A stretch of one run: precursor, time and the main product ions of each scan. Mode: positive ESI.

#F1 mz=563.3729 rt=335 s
175.9991 (290), 177.0700 (282), 201.0471 (304), 224.9163 (261), 241.0822 (297), 261.1819 (239), 303.8473 (275), 337.0997 (239), 345.1684 (246), 372.9927 (253), 431.8806 (326), 441.0782 (253), 561.3534 (268), 563.3721 (999)

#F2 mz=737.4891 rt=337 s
135.0061 (616), 183.0766 (716), 201.0529 (683), 241.9299 (566), 250.0331 (616), 371.0736 (632), 415.8643 (566), 425.1696 (616), 437.1957 (732), 491.2600 (882), 508.2692 (566), 537.3947 (999), 625.8767 (599), 735.4478 (599)

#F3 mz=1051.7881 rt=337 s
120.9876 (113), 226.9478 (100), 260.9539 (102), 295.0931 (116), 329.2352 (135), 337.0891 (116), 394.1728 (116), 437.1946 (172), 444.0807 (102), 537.3942 (999), 538.3967 (404), 539.4256 (108), 737.9760 (118), 928.3925 (108)

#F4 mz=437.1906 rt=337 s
105.0644 (336), 105.0807 (394), 107.0793 (355), 133.0661 (403), 140.1133 (451), 141.0643 (451), 224.0963 (547), 230.0434 (519), 303.1194 (375), 347.3314 (423), 354.8832 (432), 391.1457 (394), 396.0873 (403), 437.1876 (999)

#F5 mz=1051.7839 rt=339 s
428.9694 (162), 468.0198 (190), 479.1988 (170), 537.3954 (999), 537.4490 (178), 537.6216 (178), 538.4005 (675), 539.4048 (272), 540.3961 (257), 558.7767 (237), 595.9056 (194), 741.3038 (162), 765.0191 (170), 839.3219 (150)

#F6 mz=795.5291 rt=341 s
133.9812 (666), 175.9543 (621), 252.9146 (605), 344.9135 (711), 345.9234 (530), 347.0645 (545), 359.8799 (515), 395.2086 (681), 456.3098 (651), 538.3885 (999), 593.7559 (530), 625.0651 (591), 660.1312 (576), 766.8321 (545)

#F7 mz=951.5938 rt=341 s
158.9688 (183), 268.9881 (206), 277.1940 (249), 329.2387 (286), 392.3058 (192), 416.1198 (192), 435.1730 (267), 437.1984 (446), 438.3323 (272), 534.5762 (183), 537.3934 (999), 538.4180 (160), 679.1091 (188), 805.7556 (188)

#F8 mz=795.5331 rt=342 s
115.0038 (142), 280.1144 (131), 355.1387 (114), 390.8447 (122), 435.7527 (109), 507.8832 (117), 512.7704 (142), 537.3948 (178), 586.0410 (111), 587.9071 (103), 595.1826 (97), 784.5977 (125), 793.5148 (97), 795.5443 (999)

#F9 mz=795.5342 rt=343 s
190.9722 (86), 301.8594 (54), 337.8641 (57), 371.1732 (59), 402.8658 (57), 424.8904 (65), 429.8029 (71), 445.0877 (60), 537.3869 (56), 616.0072 (62), 633.0970 (89), 760.8365 (53), 793.8568 (51), 795.5385 (999)

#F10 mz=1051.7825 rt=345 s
135.0038 (63), 197.9774 (52), 344.1490 (67), 369.2012 (52), 433.0897 (52), 462.8422 (79), 526.5446 (56), 536.6281 (60), 537.3959 (999), 538.4015 (478), 539.4016 (172), 621.0148 (60), 713.8465 (54), 727.5243 (52)

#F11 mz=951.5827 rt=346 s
201.8777 (169), 203.0530 (210), 250.1841 (237), 309.1437 (214), 437.1959 (999), 438.2042 (429), 439.1964 (178), 464.8095 (201), 471.7305 (210), 537.2808 (178), 537.3923 (789), 538.3979 (529), 540.3854 (173), 628.7827 (187)

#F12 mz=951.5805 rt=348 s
252.1681 (372), 437.1970 (999), 437.2995 (362), 438.1982 (460), 438.2248 (480), 439.3101 (539), 496.7893 (382), 537.4050 (715), 654.1362 (392), 655.0018 (353), 725.8446 (362), 731.0443 (362), 764.7556 (382), 856.9543 (392)

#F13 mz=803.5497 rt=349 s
287.1273 (81), 289.1610 (68), 297.1266 (71), 369.2060 (62), 457.6921 (65), 465.9167 (60), 498.5872 (74), 512.8510 (65), 536.2105 (60), 536.6807 (78), 537.3938 (999), 538.3970 (386), 539.3948 (128), 540.4681 (68)

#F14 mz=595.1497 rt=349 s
99.8629 (204), 125.9745 (255), 131.0485 (176), 144.9724 (244), 224.0141 (221), 255.0744 (261), 292.9048 (227), 309.0785 (999), 310.0574 (255), 326.9023 (227), 331.2203 (199), 403.1651 (182), 512.1121 (187), 595.1552 (375)

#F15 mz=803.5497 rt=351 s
97.8838 (61), 120.9874 (62), 239.0560 (50), 285.1227 (62), 289.1528 (105), 369.2158 (67), 471.0816 (69), 480.8687 (50), 485.3482 (73), 536.3991 (68), 537.3979 (999), 538.3954 (351), 539.4064 (189), 540.3915 (62)

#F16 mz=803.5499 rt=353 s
107.9667 (222), 222.9061 (155), 289.1532 (170), 291.2009 (170), 313.1528 (162), 353.1306 (185), 515.9072 (158), 537.3940 (999), 538.4012 (464), 539.3962 (173), 579.8706 (170), 615.0046 (170), 660.6525 (170), 661.8809 (158)

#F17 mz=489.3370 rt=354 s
111.0093 (169), 128.9608 (150), 171.0728 (142), 214.2031 (145), 266.9420 (138), 288.9313 (201), 296.8250 (165), 302.8837 (138), 365.1438 (145), 376.8697 (138), 401.1685 (260), 447.1558 (201), 456.2586 (150), 489.3394 (999)

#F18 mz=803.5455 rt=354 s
129.9890 (308), 231.0285 (278), 241.1163 (321), 269.9584 (321), 306.8558 (228), 326.8954 (308), 330.8765 (395), 478.7548 (278), 507.2373 (247), 537.3938 (999), 538.4182 (376), 539.3997 (308), 614.3434 (290), 801.4959 (968)

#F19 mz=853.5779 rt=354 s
158.9687 (289), 216.9763 (262), 337.1054 (220), 338.9697 (262), 470.7798 (227), 476.9189 (234), 479.6567 (234), 537.3815 (496), 538.3883 (227), 543.9489 (248), 571.0667 (234), 716.6138 (324), 753.1754 (234), 853.5905 (999)

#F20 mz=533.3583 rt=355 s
115.0208 (541), 179.9660 (569), 214.0371 (611), 219.0923 (624), 226.9597 (624), 340.8558 (458), 349.8321 (555), 358.1940 (444), 369.1971 (500), 398.8370 (375), 453.9319 (389), 485.1339 (389), 491.3435 (361), 533.3641 (999)

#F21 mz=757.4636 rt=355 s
152.0077 (142), 155.0706 (120), 214.1156 (150), 287.1361 (145), 359.2040 (112), 364.8312 (137), 403.0692 (110), 547.8361 (134), 599.7646 (123), 642.7932 (123), 657.5507 (120), 697.1462 (110), 719.5306 (112), 757.4675 (999)

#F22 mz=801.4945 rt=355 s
132.9785 (228), 278.0194 (195), 288.0677 (239), 290.1590 (195), 292.8844 (250), 306.8870 (195), 315.1705 (239), 496.1858 (201), 537.3943 (999), 538.4131 (423), 539.4083 (228), 605.0794 (261), 689.6257 (217), 801.4957 (961)

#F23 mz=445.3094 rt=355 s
174.9523 (381), 188.9612 (402), 236.1753 (391), 243.9740 (474), 249.9289 (515), 258.8038 (391), 310.0189 (360), 322.1482 (268), 324.3345 (505), 325.3317 (402), 401.1574 (474), 428.2360 (340), 437.1826 (381), 445.3109 (999)

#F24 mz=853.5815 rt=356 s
157.8764 (197), 367.8596 (223), 404.9013 (303), 537.4084 (356), 537.4160 (595), 538.3972 (213), 543.1133 (197), 615.0141 (202), 685.7166 (186), 727.8079 (223), 807.9886 (234), 811.0287 (218), 811.5729 (223), 853.5807 (999)

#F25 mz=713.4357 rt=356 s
128.9608 (123), 183.1087 (120), 214.1127 (104), 216.0976 (106), 259.1241 (125), 293.8764 (109), 371.1638 (180), 379.1215 (125), 416.8343 (106), 426.8903 (106), 431.2148 (113), 460.3871 (111), 701.5884 (128), 713.4452 (999)

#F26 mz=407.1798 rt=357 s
97.0233 (271), 103.0604 (320), 143.0830 (601), 144.0799 (116), 191.1205 (378), 193.1122 (398), 252.9206 (175), 274.1074 (388), 357.1887 (320), 369.1471 (271), 405.3299 (252), 407.1813 (999)

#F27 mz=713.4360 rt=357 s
158.9711 (999), 174.0505 (651), 215.0952 (666), 231.1585 (868), 243.1136 (651), 271.1498 (681), 273.1296 (927), 301.1606 (681), 317.0601 (695), 320.1329 (738), 401.1933 (666), 449.7390 (666), 463.2612 (681), 665.4746 (738)

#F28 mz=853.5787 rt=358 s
290.9698 (348), 335.9860 (281), 336.2231 (318), 337.1115 (355), 337.2458 (326), 338.1125 (326), 391.1158 (266), 407.1917 (333), 537.3872 (437), 538.3985 (703), 576.0329 (340), 593.0425 (333), 682.7126 (274), 853.5904 (999)

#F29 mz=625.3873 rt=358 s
135.1261 (62), 155.0666 (69), 156.0734 (46), 158.9585 (65), 171.0609 (63), 199.0944 (149), 200.1015 (56), 243.1223 (74), 311.1376 (48), 376.1895 (65), 485.9973 (51), 553.3022 (72), 617.1577 (48), 625.3940 (999)

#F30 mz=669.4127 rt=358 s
199.0959 (67), 230.1224 (71), 251.1258 (100), 271.1464 (67), 304.1489 (79), 435.2060 (80), 436.2049 (69), 456.7683 (72), 525.8268 (74), 537.4012 (90), 537.8659 (67), 597.3393 (72), 598.3418 (79), 669.4177 (999)

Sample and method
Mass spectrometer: maXis
Material: natural product library compound MLS002473214
Method: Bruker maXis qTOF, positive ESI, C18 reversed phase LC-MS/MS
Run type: standard
Study: NIH Natural Products Library
